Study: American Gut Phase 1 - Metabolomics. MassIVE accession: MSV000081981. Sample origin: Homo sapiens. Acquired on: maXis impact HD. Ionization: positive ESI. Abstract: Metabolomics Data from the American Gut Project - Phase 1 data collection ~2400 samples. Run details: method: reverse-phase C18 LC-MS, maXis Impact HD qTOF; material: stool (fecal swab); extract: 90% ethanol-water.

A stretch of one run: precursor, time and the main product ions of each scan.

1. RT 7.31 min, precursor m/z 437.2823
top (over 50%) at m/z 98.984.
high (20 to 50%) at m/z 437.284 377.266.
mid (5 to 20%) at m/z 379.275 375.209 324.287 315.277 309.255 283.238 244.237 196.123 182.890 133.083 116.993 87.042.
low (up to 5%) at m/z 435.354 274.924.

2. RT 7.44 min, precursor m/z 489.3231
top (over 50%) at m/z 489.320.
high (20 to 50%) at m/z 89.057.
mid (5 to 20%) at m/z 487.362 478.327 471.349 435.206 417.277 399.212 373.714 373.215 359.269 281.257 227.162 221.139 177.111 146.091 133.085 111.113.

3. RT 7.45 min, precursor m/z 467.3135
top (over 50%) at m/z 465.312 351.706 89.059.
high (20 to 50%) at m/z 456.825 447.291 419.150 329.221 317.322 238.113 228.168 221.140 149.030 146.088 133.084 124.080 113.138 99.115 87.046.

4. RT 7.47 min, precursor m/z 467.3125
top (over 50%) at m/z 467.308.
high (20 to 50%) at m/z 177.112.
mid (5 to 20%) at m/z 465.334 456.825 449.351 438.262 420.311 413.383 351.184 309.253 232.128 175.129 165.092 144.078 117.091 102.064 99.077 89.061.

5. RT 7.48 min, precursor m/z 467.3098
top (over 50%) at m/z 467.309.
mid (5 to 20%) at m/z 456.821 436.757 388.129 351.202 177.108 159.090 155.100 147.120 144.078 137.130 133.086 133.066 124.082 123.114 117.091 95.083 89.060.

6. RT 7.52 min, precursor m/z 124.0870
top (over 50%) at m/z 124.086.
mid (5 to 20%) at m/z 124.219 123.087.

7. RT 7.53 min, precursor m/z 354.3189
top (over 50%) at m/z 331.302.
high (20 to 50%) at m/z 354.318.
mid (5 to 20%) at m/z 332.305 313.295 265.259 251.272 177.132 168.130 163.117 147.085 145.103 131.090 117.073 111.064 103.057 100.062 95.019 77.004.

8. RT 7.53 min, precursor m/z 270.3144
top (over 50%) at m/z 171.166 123.120 116.042.

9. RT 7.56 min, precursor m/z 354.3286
top (over 50%) at m/z 331.302.
high (20 to 50%) at m/z 77.006.
mid (5 to 20%) at m/z 349.321 333.307 332.308 313.300 311.183 295.280 235.242 218.025 197.126 132.045 131.088 127.094 109.103 97.099 89.042 75.025.

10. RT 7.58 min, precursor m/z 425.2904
top (over 50%) at m/z 425.293.
mid (5 to 20%) at m/z 423.191 406.292 365.215 294.229 273.198 205.100 197.149 180.998 146.966 124.120.

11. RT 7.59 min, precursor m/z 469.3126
top (over 50%) at m/z 469.314.
mid (5 to 20%) at m/z 133.091.
low (up to 5%) at m/z 467.557 467.525 466.307 428.458 361.196 324.339 305.298 303.097 293.127 284.817 276.126 211.249 207.087 187.057 117.088 93.067.

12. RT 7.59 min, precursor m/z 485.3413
top (over 50%) at m/z 485.348.
mid (5 to 20%) at m/z 482.401 427.300 370.883 321.224 219.160 175.137 142.099 133.066 109.939 101.059.
low (up to 5%) at m/z 466.310 461.196 427.340 418.224 249.844.

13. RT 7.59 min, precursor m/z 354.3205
top (over 50%) at m/z 354.320 331.303.
high (20 to 50%) at m/z 313.287.
mid (5 to 20%) at m/z 349.315 333.305 165.093 149.097 147.119 129.075 125.069 118.074 117.073 114.029 113.075 99.062 95.015 89.040 84.090.

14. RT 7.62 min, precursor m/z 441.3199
top (over 50%) at m/z 441.314.
mid (5 to 20%) at m/z 438.497 408.817 281.046 202.213 193.075 162.908 123.117 103.073.
low (up to 5%) at m/z 439.503 427.201 379.209 370.197 324.270 323.147 184.889.

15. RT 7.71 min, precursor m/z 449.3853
top (over 50%) at m/z 283.262.
high (20 to 50%) at m/z 447.292 183.172 133.085.
mid (5 to 20%) at m/z 286.804 285.201 284.256 239.147 222.095 207.100 151.091 143.102 121.102 113.131 98.986 89.058 85.099 83.087.

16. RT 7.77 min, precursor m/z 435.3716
top (over 50%) at m/z 98.984.
mid (5 to 20%) at m/z 433.296 377.265 179.002 116.991.
low (up to 5%) at m/z 432.905 352.183 324.292 319.268 267.179 231.012 204.187 196.011 192.109 182.985 100.988 81.070.

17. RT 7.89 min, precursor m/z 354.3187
top (over 50%) at m/z 331.304.
high (20 to 50%) at m/z 354.322 313.289 131.089.
mid (5 to 20%) at m/z 350.312 349.314 332.306 314.299 125.136 121.067 119.056 117.074 99.062 91.049 85.098 83.084 77.005 75.024.

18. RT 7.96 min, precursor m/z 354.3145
top (over 50%) at m/z 331.301.
high (20 to 50%) at m/z 354.317 313.291 131.088.
mid (5 to 20%) at m/z 350.304 349.315 333.323 332.315 314.298 310.311 295.285 261.182 181.196 147.083 129.072 117.075 115.073 75.025.

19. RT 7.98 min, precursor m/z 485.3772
top (over 50%) at m/z 485.383.
high (20 to 50%) at m/z 311.289.
mid (5 to 20%) at m/z 481.247 468.357 430.281 429.159 413.239 411.270 321.126 312.305 311.262 305.164 289.149 273.166 133.099 115.126 83.082 81.030.

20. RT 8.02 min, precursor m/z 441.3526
top (over 50%) at m/z 441.357.
high (20 to 50%) at m/z 439.511.
mid (5 to 20%) at m/z 438.496 434.379 425.201 423.198 422.352 267.212 235.773 230.216 223.104 211.209 178.077 168.083 119.087 116.078 87.044 80.948.

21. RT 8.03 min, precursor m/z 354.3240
top (over 50%) at m/z 331.301.
high (20 to 50%) at m/z 332.310 313.289 77.006.
mid (5 to 20%) at m/z 350.307 349.315 333.303 314.292 295.275 294.041 195.099 131.083 127.094 111.039 99.062 95.015 93.035 77.021.

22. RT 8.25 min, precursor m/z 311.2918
top (over 50%) at m/z 311.293.
mid (5 to 20%) at m/z 309.320 309.130 288.292 277.231 270.280 198.216 165.135 163.148 139.107 119.049 112.035 95.085.
low (up to 5%) at m/z 275.880 265.200 257.246 232.879 148.086.

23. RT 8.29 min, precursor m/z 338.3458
top (over 50%) at m/z 298.309.
mid (5 to 20%) at m/z 338.343 336.294 336.197 321.314 309.930 299.319 254.224 212.200 172.224 169.864 167.089 125.097.
low (up to 5%) at m/z 296.974 256.261 135.119 121.093 111.107.

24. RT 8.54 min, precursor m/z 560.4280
top (over 50%) at m/z 557.446 117.091.
high (20 to 50%) at m/z 558.444 175.133 115.109 87.042.
mid (5 to 20%) at m/z 544.487 539.443 407.297 287.695 285.203 265.220 233.177 173.129 137.110 124.087 102.081 86.059.

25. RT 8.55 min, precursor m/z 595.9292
top (over 50%) at m/z 310.310.
high (20 to 50%) at m/z 593.598.
mid (5 to 20%) at m/z 579.488 559.476 557.455 327.330 312.305 311.307 310.269 309.320 282.279 233.174 203.121 175.132 157.122 117.090 89.054 87.044.

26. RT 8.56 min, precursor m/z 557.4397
top (over 50%) at m/z 557.444.
high (20 to 50%) at m/z 555.388 118.094.
mid (5 to 20%) at m/z 555.447 523.443 521.423 347.287 233.173 229.191 175.145 175.129 159.032 131.088 117.087 115.108 107.090 86.057 75.046.

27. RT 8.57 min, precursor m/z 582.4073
top (over 50%) at m/z 582.403.
high (20 to 50%) at m/z 580.505 562.478 561.491 558.014 133.087.
mid (5 to 20%) at m/z 580.257 579.495 579.430 545.484 543.477 457.240 452.308 263.234 175.132 174.139 173.151 102.079.

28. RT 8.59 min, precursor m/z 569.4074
top (over 50%) at m/z 569.402.
high (20 to 50%) at m/z 566.560 175.138 117.089 115.110 87.044.
mid (5 to 20%) at m/z 567.432 311.306 299.292 289.262 284.294 282.284 281.261 268.213 214.157 173.152 145.072 134.089.

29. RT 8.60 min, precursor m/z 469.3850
top (over 50%) at m/z 469.381.
high (20 to 50%) at m/z 467.535 466.532.
mid (5 to 20%) at m/z 467.495 430.824 421.185 324.270 318.153 304.063 229.211.
low (up to 5%) at m/z 467.442 371.203 184.165 169.854 126.096 126.021 115.073 98.983.

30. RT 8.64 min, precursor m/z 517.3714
top (over 50%) at m/z 515.355.
mid (5 to 20%) at m/z 517.367 514.851 513.560 503.318 344.981 292.222 264.188 218.189 175.130 173.008 167.050 157.126 146.116 108.083 107.085 102.101 89.061.

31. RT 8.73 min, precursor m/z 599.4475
top (over 50%) at m/z 599.449.
mid (5 to 20%) at m/z 597.537 214.156 175.129 173.151 117.088 115.111 87.042 81.030.
low (up to 5%) at m/z 597.453 340.326 312.296 243.175 231.195 229.142 197.015 185.134 157.123.

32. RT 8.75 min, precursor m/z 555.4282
top (over 50%) at m/z 555.422.
mid (5 to 20%) at m/z 553.578 553.333 288.127 279.237 264.961 261.773 231.204 207.025 171.123 97.100 95.086.
low (up to 5%) at m/z 551.876 403.346 396.258 283.296 220.036 181.157.

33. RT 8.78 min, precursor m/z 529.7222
top (over 50%) at m/z 175.129 146.112 117.092.
high (20 to 50%) at m/z 233.179.
mid (5 to 20%) at m/z 527.458 434.120 284.293 283.260 261.171 260.176 234.177 231.152 176.133 165.087 157.118 108.087 101.098 79.062.

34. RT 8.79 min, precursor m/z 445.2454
top (over 50%) at m/z 445.242.
high (20 to 50%) at m/z 443.338.
mid (5 to 20%) at m/z 443.299 443.200 430.390 429.086 417.373 368.730 360.031 358.969 342.199 289.289 236.060 226.046 176.100 139.072 93.070.

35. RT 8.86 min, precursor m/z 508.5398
top (over 50%) at m/z 508.543.
mid (5 to 20%) at m/z 505.282 475.471 474.445 473.434 465.371 445.445 395.171 304.140 299.246 283.166 256.259 248.877 141.127 135.117 128.071 116.995 87.043.

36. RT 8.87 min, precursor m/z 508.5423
top (over 50%) at m/z 508.548.
mid (5 to 20%) at m/z 505.429 502.073 491.306 490.302 474.430 466.301 445.443 420.363 405.804 367.372 305.081 265.170 257.263 202.098 179.183 149.130 121.067.

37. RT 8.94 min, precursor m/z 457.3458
top (over 50%) at m/z 457.342.
high (20 to 50%) at m/z 455.341.
mid (5 to 20%) at m/z 455.373 454.342 429.750 421.412 414.959 403.234 346.233 233.234 199.136 191.108 171.013 148.118 127.109.

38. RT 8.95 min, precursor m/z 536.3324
top (over 50%) at m/z 282.280.
high (20 to 50%) at m/z 477.292 281.303.
mid (5 to 20%) at m/z 383.180 365.161 309.106 299.308 283.277 266.995 253.039 203.135 198.911 117.094 117.076 98.982 87.043 83.049 81.069.

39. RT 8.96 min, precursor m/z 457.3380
top (over 50%) at m/z 457.340.
mid (5 to 20%) at m/z 455.339 454.421 342.853 311.315 290.821 236.068 211.091 155.021 153.015.
low (up to 5%) at m/z 452.312 416.213 399.147 394.302 373.745 269.154 196.172.

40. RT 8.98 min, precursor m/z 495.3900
top (over 50%) at m/z 98.983.
high (20 to 50%) at m/z 267.172.
mid (5 to 20%) at m/z 457.343 435.364 80.972.
low (up to 5%) at m/z 461.258 458.336 365.301 289.150 285.179 253.016 231.140 204.088 157.120 116.994 100.989 99.080 87.045.

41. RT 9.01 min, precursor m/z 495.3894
top (over 50%) at m/z 98.983.
mid (5 to 20%) at m/z 457.337 454.319 435.365 269.188 267.167 116.993.
low (up to 5%) at m/z 493.545 493.210 492.545 458.353 436.354 284.174 233.229 157.117 151.146 112.082 87.045.

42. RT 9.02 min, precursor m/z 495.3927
top (over 50%) at m/z 98.983.
high (20 to 50%) at m/z 435.362.
mid (5 to 20%) at m/z 493.551 457.338 381.178 268.172 267.171.
low (up to 5%) at m/z 493.290 493.218 492.507 475.398 436.331 433.338 256.265 235.100 206.045 154.922 87.043.

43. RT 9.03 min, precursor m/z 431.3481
top (over 50%) at m/z 98.983.
mid (5 to 20%) at m/z 431.342 267.177 167.072 165.091 116.997.
low (up to 5%) at m/z 429.369 429.286 168.069 151.076 80.971.

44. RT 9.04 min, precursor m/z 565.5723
top (over 50%) at m/z 565.572 310.310 282.278.
high (20 to 50%) at m/z 309.329.
mid (5 to 20%) at m/z 562.345 429.350 344.223 327.342 311.310 299.296 298.273 283.281 263.208 186.123 174.147 162.131 117.091 115.077.

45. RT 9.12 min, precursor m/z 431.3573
top (over 50%) at m/z 98.983.
mid (5 to 20%) at m/z 429.375 429.285 167.070 165.088 151.074 116.994.
low (up to 5%) at m/z 414.303 413.354 267.181 179.103.

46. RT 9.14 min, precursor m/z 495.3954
top (over 50%) at m/z 98.983.
mid (5 to 20%) at m/z 493.548 457.342 453.341 438.203 436.354 435.360 341.168 267.170 245.038 244.252 187.040 99.114 99.073.
low (up to 5%) at m/z 493.227 443.806 203.143 121.062.

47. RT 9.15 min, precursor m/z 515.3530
top (over 50%) at m/z 515.355.
mid (5 to 20%) at m/z 513.515 513.412 512.511 512.328 475.437 471.306 469.321 459.324 397.127 354.250 283.262 256.266 189.090 179.065 167.068 98.980.
low (up to 5%) at m/z 397.250.

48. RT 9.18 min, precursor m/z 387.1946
top (over 50%) at m/z 341.196.
high (20 to 50%) at m/z 385.269 339.342 338.339 283.274 258.995 233.183 223.064 128.109 126.027 88.046.
mid (5 to 20%) at m/z 370.187 328.322 223.866 160.119.

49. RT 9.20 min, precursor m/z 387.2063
top (over 50%) at m/z 387.203 385.257.
mid (5 to 20%) at m/z 347.135 343.108 342.198 339.348 321.304 295.178 283.150 171.045 125.081 81.080.

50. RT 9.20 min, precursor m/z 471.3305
top (over 50%) at m/z 471.328.
mid (5 to 20%) at m/z 469.244 469.206 468.356 423.338 354.052 309.210 267.020 171.139 87.031.
low (up to 5%) at m/z 469.293 463.944.

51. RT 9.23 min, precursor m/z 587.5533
top (over 50%) at m/z 587.551.
mid (5 to 20%) at m/z 585.401 558.027 366.268 351.964 262.209 233.171 204.153 117.090 87.043.
low (up to 5%) at m/z 584.460 557.259 528.428 458.251 235.163 175.130 157.117 152.115.

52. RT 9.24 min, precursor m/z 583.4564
top (over 50%) at m/z 583.458 558.021 117.089.
high (20 to 50%) at m/z 581.564 580.903 580.540 535.525 495.470 308.307 299.310 286.857 247.824 227.928 215.146 205.111 175.131 146.112 89.062.

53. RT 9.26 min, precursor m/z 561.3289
top (over 50%) at m/z 310.309 282.278.
mid (5 to 20%) at m/z 561.324 559.382 327.335 309.324 299.302 281.292 124.088.
low (up to 5%) at m/z 283.280.

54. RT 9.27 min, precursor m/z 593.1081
top (over 50%) at m/z 310.312 117.091.
high (20 to 50%) at m/z 327.336 311.291 175.129.
mid (5 to 20%) at m/z 591.384 590.742 590.567 590.398 589.566 351.242 303.273 186.123 146.115 129.094 122.098 87.036 81.029.

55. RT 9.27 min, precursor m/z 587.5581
top (over 50%) at m/z 587.550.
high (20 to 50%) at m/z 558.017 117.089.
mid (5 to 20%) at m/z 586.046 584.482 581.478 331.953 274.831 271.841 246.918 206.135 175.135.
low (up to 5%) at m/z 495.998 447.275 226.914 211.931 170.120 101.056.

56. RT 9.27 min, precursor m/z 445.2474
top (over 50%) at m/z 445.242 443.336.
mid (5 to 20%) at m/z 443.243 399.338 399.221 393.117 389.322 364.823 353.226 203.139 185.138 163.063 155.061 149.028 123.113.
low (up to 5%) at m/z 367.715 167.089 82.075.

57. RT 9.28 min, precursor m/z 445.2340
top (over 50%) at m/z 443.332.
high (20 to 50%) at m/z 443.290 399.250 204.094 167.055.
mid (5 to 20%) at m/z 430.110 413.067 400.220 399.189 359.996 359.026 343.198 210.012 162.907 90.976 81.073.

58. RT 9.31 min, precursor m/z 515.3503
top (over 50%) at m/z 515.355.
mid (5 to 20%) at m/z 513.508 513.430 512.508 493.852 469.314 445.415 404.187 367.363 353.057 297.167 283.262 142.936 140.044 124.083 117.091 98.983 95.085.

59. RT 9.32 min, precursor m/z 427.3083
top (over 50%) at m/z 427.304.
mid (5 to 20%) at m/z 425.296 408.376 368.375 363.329 359.032 301.223 245.185 215.173 199.150 191.101 175.104 165.091 161.068 129.071 127.145 124.082 89.061.

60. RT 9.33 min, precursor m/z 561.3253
top (over 50%) at m/z 310.310 282.279.
high (20 to 50%) at m/z 561.324 559.380.
mid (5 to 20%) at m/z 327.337 311.318 309.333 299.308 283.276 281.296 124.085.
low (up to 5%) at m/z 516.329.

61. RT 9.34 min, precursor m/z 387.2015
top (over 50%) at m/z 387.197.
high (20 to 50%) at m/z 385.252.
mid (5 to 20%) at m/z 385.151 342.191 322.318 217.106 129.064 117.067.
low (up to 5%) at m/z 341.196 340.352.

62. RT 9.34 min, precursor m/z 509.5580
top (over 50%) at m/z 509.551.
high (20 to 50%) at m/z 256.262.
mid (5 to 20%) at m/z 507.327 355.983 352.032 339.296 283.170 282.264 267.704 257.267 254.267 203.130 161.101 98.973 85.100.
low (up to 5%) at m/z 387.256 257.239 205.192.

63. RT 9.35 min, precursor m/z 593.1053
top (over 50%) at m/z 291.215 175.133 117.090.
high (20 to 50%) at m/z 591.375 429.287 310.311 215.148 137.109 108.083 99.079.
mid (5 to 20%) at m/z 407.309 309.330 264.264 233.172 176.136 115.074 87.044 81.029.

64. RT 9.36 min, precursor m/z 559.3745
top (over 50%) at m/z 559.378 124.086.
high (20 to 50%) at m/z 515.329.
mid (5 to 20%) at m/z 557.541 556.459 556.412 457.272 346.763 311.293 310.306 291.222 279.234 270.277 262.166 244.169 165.094 153.104 98.986.

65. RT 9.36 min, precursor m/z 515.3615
top (over 50%) at m/z 515.355.
mid (5 to 20%) at m/z 513.527 513.376 513.330 513.029 512.487 495.824 403.242 392.290 362.339 331.262 284.264 283.269 264.274 213.180 171.973 111.116 98.984.

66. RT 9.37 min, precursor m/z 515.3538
top (over 50%) at m/z 515.357.
mid (5 to 20%) at m/z 513.781 513.350 512.524 512.476 504.445 455.261 429.020 385.174 283.264 248.056 219.174 199.023 191.135 171.010 141.087 98.983 87.040.

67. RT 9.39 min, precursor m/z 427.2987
top (over 50%) at m/z 427.303.
high (20 to 50%) at m/z 165.097.
mid (5 to 20%) at m/z 425.379 425.289 425.191 383.285 319.272 306.177 284.298 235.081 229.158 167.052 161.057 139.110 135.116 135.039 132.958 83.084.

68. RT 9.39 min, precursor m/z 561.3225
top (over 50%) at m/z 310.311 282.279.
high (20 to 50%) at m/z 561.327 559.382 124.084.
mid (5 to 20%) at m/z 559.521 515.318 327.336 309.328 299.305 283.282 281.293 117.091.
low (up to 5%) at m/z 559.459 400.483 311.319.

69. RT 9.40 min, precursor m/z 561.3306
top (over 50%) at m/z 310.312 282.278.
high (20 to 50%) at m/z 561.324 559.383 327.332 309.327 299.305 281.293 124.087.
mid (5 to 20%) at m/z 558.429 327.269 311.313 300.306 135.118 130.143.
low (up to 5%) at m/z 559.457 545.503 132.104.

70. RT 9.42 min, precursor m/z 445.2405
top (over 50%) at m/z 445.239.
high (20 to 50%) at m/z 443.338 443.301.
mid (5 to 20%) at m/z 399.233 389.270 363.967 358.304 342.998 225.032 162.061 85.871.
low (up to 5%) at m/z 442.756 401.255 392.765.

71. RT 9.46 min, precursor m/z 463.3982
top (over 50%) at m/z 98.983.
high (20 to 50%) at m/z 99.116.
mid (5 to 20%) at m/z 444.386 419.354 371.101 359.196 299.062 283.170 275.163 269.178 249.154 163.146 155.061 149.045 123.115 116.993.

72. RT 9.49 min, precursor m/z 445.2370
top (over 50%) at m/z 445.243.
high (20 to 50%) at m/z 443.330.
mid (5 to 20%) at m/z 443.292 443.241 429.089 403.375 402.379 399.242 399.155 385.361 307.037 304.964 272.887 217.189.
low (up to 5%) at m/z 425.430 405.785 403.842 360.030.

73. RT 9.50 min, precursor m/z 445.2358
top (over 50%) at m/z 445.238 443.331.
mid (5 to 20%) at m/z 443.024 403.730 402.379 400.239 399.230 359.028 355.028 267.195 225.185 202.043 181.947 165.051 161.128 138.051 124.041 90.061.

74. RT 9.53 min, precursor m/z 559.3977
top (over 50%) at m/z 124.087.
high (20 to 50%) at m/z 557.540 557.399 539.512 538.523 515.318 425.322.
mid (5 to 20%) at m/z 556.519 556.395 423.057 296.234 233.176 223.144 209.114 137.134 95.090 88.046 87.037.
